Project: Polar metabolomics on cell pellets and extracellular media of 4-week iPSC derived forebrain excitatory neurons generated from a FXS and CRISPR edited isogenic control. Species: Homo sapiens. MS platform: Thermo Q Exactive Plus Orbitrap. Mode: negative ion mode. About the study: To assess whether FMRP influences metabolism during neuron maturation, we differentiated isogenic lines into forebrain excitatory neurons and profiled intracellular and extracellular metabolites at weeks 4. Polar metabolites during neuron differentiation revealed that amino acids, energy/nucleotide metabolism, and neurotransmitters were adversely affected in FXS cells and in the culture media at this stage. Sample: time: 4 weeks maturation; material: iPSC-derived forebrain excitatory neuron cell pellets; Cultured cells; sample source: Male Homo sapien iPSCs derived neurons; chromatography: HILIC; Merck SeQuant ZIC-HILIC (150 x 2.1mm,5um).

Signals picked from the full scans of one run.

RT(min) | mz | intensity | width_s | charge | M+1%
7.78 | 133.051 | 4.0e5 | 6 | - | -
7.78 | 120.056 | 3.0e5 | 6 | - | -
7.78 | 186.078 | 3.0e5 | 6 | - | -
7.78 | 90.008 | 3.0e5 | 6 | - | -
7.78 | 162.066 | 2.5e5 | 6 | - | -
7.78 | 173.045 | 2.4e5 | 33 | - | -
7.78 | 198.078 | 2.3e5 | 6 | - | -
7.78 | 189.077 | 2.3e5 | 6 | - | -
7.78 | 144.056 | 1.9e5 | 4 | - | -
7.78 | 160.051 | 1.8e5 | 6 | - | -
7.78 | 204.088 | 1.6e5 | 6 | - | -
7.78 | 152.043 | 1.6e5 | 16 | - | -
7.78 | 115.002 | 1.6e5 | 17 | - | -
7.78 | 135.055 | 1.6e5 | 4 | - | -
7.78 | 216.088 | 1.3e5 | 6 | - | -
7.78 | 183.067 | 1.3e5 | 4 | - | -
7.78 | 146.071 | 1.2e5 | 6 | - | -
7.78 | 190.073 | 1.1e5 | 6 | - | -
7.78 | 225.089 | 1.1e5 | 4 | - | -
7.78 | 213.089 | 1.1e5 | 6 | - | -
7.78 | 309.094 | 1.0e5 | 11 | - | -
7.78 | 168.042 | 1.0e5 | 7 | - | -
7.78 | 166.061 | 9.5e4 | 6 | - | -
7.78 | 228.089 | 9.2e4 | 6 | - | -
7.78 | 243.100 | 8.7e4 | 4 | - | -
7.78 | 230.104 | 8.0e4 | 7 | - | -
7.78 | 255.100 | 7.6e4 | 4 | - | -
7.78 | 172.957 | 7.3e4 | 17 | - | -
7.78 | 241.084 | 7.3e4 | 3 | - | -
7.78 | 240.089 | 7.1e4 | 6 | - | -
7.78 | 232.084 | 6.8e4 | 4 | - | -
7.78 | 226.073 | 6.8e4 | 4 | - | -
7.78 | 140.034 | 6.8e4 | 14 | - | -
7.78 | 242.104 | 6.3e4 | 7 | - | -
7.78 | 253.084 | 6.0e4 | 4 | - | -
7.78 | 267.100 | 6.0e4 | 4 | - | -
7.78 | 258.100 | 5.9e4 | 14 | - | -
7.78 | 244.084 | 5.6e4 | 4 | - | -
7.81 | 131.090 | 4.0e5 | 134 | - | -
7.81 | 127.050 | 3.3e5 | 6 | - | -
7.81 | 103.998 | 1.3e5 | 50 | - | -
7.81 | 74.992 | 6.2e4 | 10 | - | -
7.81 | 341.150 | 5.5e4 | 13 | - | -
7.81 | 644.269 | 1.1e5 | 10 | 1 | 21
7.83 | 113.054 | 3.5e5 | 7 | - | -
7.83 | 125.000 | 1.6e5 | 17 | - | -
7.83 | 230.019 | 1.4e5 | 14 | - | -
7.83 | 89.036 | 1.1e5 | 10 | - | -
7.83 | 137.103 | 8.3e4 | 20 | - | -
7.83 | 261.132 | 6.7e4 | 9 | - | -
7.83 | 360.070 | 6.4e4 | 7 | - | -
7.83 | 367.105 | 6.2e4 | 17 | - | -
7.83 | 282.092 | 6.1e4 | 14 | - | -
7.83 | 310.126 | 5.6e4 | 7 | - | -
7.83 | 334.126 | 6.5e4 | 6 | - | -
7.83 | 328.079 | 6.5e4 | 10 | - | -
7.85 | 87.044 | 3.2e5 | 89 | - | -
7.85 | 428.109 | 2.2e5 | 10 | 1 | 13
7.85 | 307.114 | 1.9e5 | 9 | - | -
7.85 | 181.026 | 1.9e5 | 17 | - | -
7.85 | 92.046 | 1.5e5 | 16 | - | -
7.85 | 213.017 | 9.1e4 | 16 | - | -
7.85 | 286.103 | 6.9e4 | 7 | - | -
7.85 | 324.058 | 5.6e4 | 10 | - | -
7.86 | 302.101 | 3.6e5 | 17 | - | -
7.86 | 317.112 | 6.3e4 | 14 | - | -
7.88 | 192.988 | 1.0e5 | 14 | - | -
7.88 | 241.072 | 6.2e4 | 16 | - | -
7.88 | 127.039 | 5.5e4 | 9 | - | -
7.90 | 93.045 | 4.4e5 | 18 | - | -
7.90 | 136.051 | 4.4e5 | 7 | - | -
7.90 | 152.995 | 4.1e5 | 16 | - | -
7.90 | 81.044 | 4.1e5 | 14 | - | -
7.90 | 92.024 | 3.2e5 | 4 | - | -
7.90 | 145.054 | 3.0e5 | 9 | - | -
7.90 | 325.126 | 2.9e5 | 11 | 1 | 17
7.90 | 319.079 | 2.8e5 | 11 | - | -
7.90 | 110.035 | 2.6e5 | 16 | - | -
7.90 | 107.024 | 2.1e5 | 6 | - | -
7.90 | 411.165 | 2.0e5 | 11 | - | -
7.90 | 261.064 | 1.8e5 | 10 | - | -
7.90 | 154.055 | 1.6e5 | 18 | - | -
7.90 | 111.055 | 1.5e5 | 45 | - | -
7.90 | 108.056 | 1.4e5 | 23 | - | -
7.90 | 167.011 | 9.5e4 | 16 | - | -
7.90 | 151.050 | 8.3e4 | 13 | - | -
7.90 | 229.083 | 7.0e4 | 4 | - | -
7.90 | 241.084 | 6.5e4 | 4 | - | -
7.90 | 327.141 | 5.6e4 | 10 | - | -
7.92 | 110.071 | 2.7e5 | 21 | - | -
7.92 | 155.058 | 2.2e5 | 21 | - | -
7.92 | 145.004 | 1.4e5 | 6 | - | -
7.92 | 113.047 | 1.2e5 | 17 | - | -
7.92 | 337.089 | 1.2e5 | 14 | 1 | 5
7.92 | 77.968 | 7.2e4 | 11 | - | -
7.92 | 96.984 | 7.1e4 | 17 | - | -
7.92 | 84.942 | 6.3e4 | 7 | - | -
7.92 | 354.073 | 5.5e4 | 17 | - | -
7.95 | 158.045 | 4.5e5 | 23 | - | -
7.95 | 322.114 | 1.9e5 | 12 | - | -
7.95 | 472.179 | 1.1e5 | 13 | 1 | 22
7.95 | 253.218 | 1.1e5 | 4 | - | -
7.95 | 277.059 | 7.5e4 | 6 | - | -
7.95 | 125.004 | 7.0e4 | 13 | - | -
7.95 | 88.042 | 6.3e4 | 13 | - | -
7.95 | 285.271 | 5.8e4 | 4 | - | -
7.97 | 75.007 | 4.7e5 | 7 | - | -
7.97 | 174.016 | 4.1e5 | 16 | - | -
7.97 | 170.045 | 3.7e5 | 31 | - | -
7.97 | 113.023 | 3.0e5 | 51 | - | -
7.97 | 96.976 | 2.8e5 | 45 | - | -
7.97 | 123.901 | 2.2e5 | 51 | - | -
7.97 | 282.029 | 1.8e5 | 10 | - | -
7.97 | 288.076 | 1.3e5 | 10 | - | -
7.97 | 185.154 | 1.3e5 | 57 | - | -
7.97 | 147.067 | 9.5e4 | 6 | - | -
7.97 | 188.046 | 8.1e4 | 10 | - | -
7.97 | 125.899 | 7.8e4 | 14 | - | -
7.97 | 103.002 | 7.1e4 | 9 | - | -
7.97 | 229.083 | 6.9e4 | 4 | - | -
7.97 | 285.064 | 6.2e4 | 20 | - | -
7.97 | 116.073 | 6.0e4 | 9 | - | -
8.00 | 79.956 | 3.2e5 | 7 | - | -
8.00 | 137.035 | 2.8e5 | 23 | - | -
8.00 | 291.131 | 2.7e5 | 14 | - | -
8.00 | 319.027 | 1.3e5 | 14 | - | -
8.00 | 300.040 | 1.0e5 | 8 | - | -
8.00 | 99.055 | 9.9e4 | 20 | - | -
8.00 | 158.126 | 9.9e4 | 24 | - | -
8.00 | 82.945 | 7.6e4 | 17 | - | -
8.00 | 133.013 | 7.5e4 | 10 | - | -
8.00 | 257.240 | 5.9e4 | 4 | - | -
8.00 | 358.047 | 5.6e4 | 4 | - | -
8.02 | 125.035 | 4.6e5 | 20 | - | -
8.02 | 218.067 | 3.4e5 | 28 | - | -
8.02 | 346.056 | 3.2e5 | 14 | - | -
8.02 | 114.018 | 2.9e5 | 7 | - | -
8.02 | 292.059 | 2.9e5 | 11 | 1 | 12
8.02 | 97.039 | 2.1e5 | 30 | - | -
8.02 | 271.004 | 1.9e5 | 7 | - | -
8.02 | 111.019 | 1.7e5 | 16 | - | -
8.02 | 125.006 | 1.5e5 | 10 | - | -
8.02 | 133.051 | 1.5e5 | 6 | - | -
8.02 | 255.009 | 1.5e5 | 10 | - | -
8.02 | 162.066 | 1.4e5 | 4 | - | -
8.02 | 227.992 | 1.4e5 | 14 | - | -
8.02 | 367.047 | 1.3e5 | 24 | - | -
8.02 | 186.078 | 1.2e5 | 7 | - | -
8.02 | 166.022 | 1.1e5 | 21 | - | -
8.02 | 135.055 | 9.6e4 | 7 | - | -
8.02 | 115.050 | 7.6e4 | 9 | - | -
8.02 | 128.046 | 6.7e4 | 16 | - | -
8.02 | 335.096 | 6.2e4 | 11 | - | -
8.02 | 305.099 | 9.5e4 | 12 | - | -
8.04 | 101.071 | 4.7e5 | 20 | - | -
8.04 | 231.098 | 3.6e5 | 28 | 1 | 9
8.04 | 365.052 | 2.5e5 | 31 | - | -
8.04 | 145.117 | 2.1e5 | 13 | - | -
8.04 | 84.044 | 1.8e5 | 21 | - | -
8.04 | 128.029 | 1.5e5 | 14 | - | -
8.04 | 145.043 | 1.4e5 | 10 | - | -
8.04 | 365.135 | 1.4e5 | 13 | - | -
8.04 | 200.056 | 1.3e5 | 18 | - | -
8.04 | 275.089 | 6.9e4 | 17 | - | -
8.04 | 97.044 | 6.8e4 | 13 | - | -
8.04 | 100.003 | 5.9e4 | 10 | - | -
8.04 | 143.053 | 5.8e4 | 11 | - | -
8.04 | 407.066 | 5.7e4 | 11 | - | -
8.07 | 253.057 | 2.3e5 | 17 | 1 | 14
8.07 | 377.086 | 2.2e5 | 10 | - | -
8.07 | 152.072 | 2.1e5 | 18 | - | -
8.07 | 239.014 | 1.5e5 | 12 | - | -
8.07 | 202.082 | 8.9e4 | 16 | - | -
8.07 | 177.040 | 6.7e4 | 17 | - | -
8.07 | 148.004 | 5.7e4 | 13 | - | -
8.07 | 496.179 | 2.1e5 | 11 | 1 | 26
8.07 | 314.117 | 7.6e4 | 19 | - | -
8.09 | 145.078 | 1.2e5 | 13 | - | -
8.09 | 126.055 | 1.2e5 | 58 | - | -
8.09 | 259.057 | 9.6e4 | 11 | - | -
8.09 | 159.029 | 8.4e4 | 9 | - | -
8.09 | 147.067 | 7.8e4 | 6 | - | -
8.09 | 122.032 | 7.6e4 | 23 | - | -
8.09 | 293.043 | 6.4e4 | 9 | - | -
8.09 | 473.163 | 5.6e4 | 14 | - | -
8.09 | 404.105 | 2.1e5 | 9 | - | -
8.11 | 261.073 | 1.9e5 | 18 | - | -
8.11 | 265.148 | 1.3e5 | 11 | - | -
8.11 | 379.083 | 9.2e4 | 9 | - | -
8.11 | 530.173 | 6.9e4 | 11 | 1 | 23
8.11 | 277.067 | 6.6e4 | 13 | - | -
8.11 | 562.218 | 6.4e4 | 10 | - | -
8.14 | 231.062 | 3.4e5 | 27 | - | -
8.14 | 104.034 | 1.9e5 | 6 | - | -
8.14 | 257.078 | 1.5e5 | 24 | - | -
8.14 | 265.019 | 1.2e5 | 16 | - | -
8.14 | 145.045 | 1.0e5 | 9 | - | -
8.14 | 128.047 | 8.7e4 | 9 | - | -
8.14 | 97.028 | 6.8e4 | 14 | - | -
8.14 | 356.051 | 6.0e4 | 20 | - | -
